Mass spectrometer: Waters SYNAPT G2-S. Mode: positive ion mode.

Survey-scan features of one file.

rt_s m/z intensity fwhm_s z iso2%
746 789.633 1.9e2 16 - -
746 559.087 1.6e2 33 - -
751 845.701 6.3e2 120 - -
751 480.832 3.1e2 59 - -
751 204.149 3.1e2 36 - -
751 801.693 3.0e2 44 - -
751 259.917 2.5e2 28 - -
751 121.041 2.4e2 71 - -
751 304.299 2.4e2 36 - -
751 496.807 2.0e2 67 - -
754 111.092 1.0e3 219 - -
754 194.120 5.1e2 36 - -
754 318.124 4.8e2 115 - -
754 151.123 4.6e2 199 - -
754 167.118 4.4e2 67 - -
754 611.184 4.1e2 96 - -
754 160.098 3.2e2 28 - -
754 165.048 3.0e2 59 - -
754 808.738 2.6e2 52 - -
754 377.217 2.6e2 36 - -
754 395.239 2.4e2 36 - -
754 100.076 2.4e2 33 - -
754 273.134 2.1e2 35 - -
759 125.108 2.0e3 212 - -
759 150.103 1.1e3 100 - -
759 167.086 7.2e2 176 - -
759 103.076 4.2e2 108 - -
759 229.070 3.3e2 33 - -
759 593.219 3.0e2 53 - -
762 290.074 8.1e2 56 - -
762 483.178 8.0e2 23 - -
762 191.130 5.7e2 44 - -
762 465.172 5.5e2 124 - -
762 100.957 4.4e2 39 - -
762 259.152 4.1e2 39 - -
762 163.124 4.0e2 144 - -
762 229.119 3.6e2 24 - -
762 181.134 1.9e2 24 - -
767 333.095 1.3e3 220 - -
767 261.131 9.7e2 239 - -
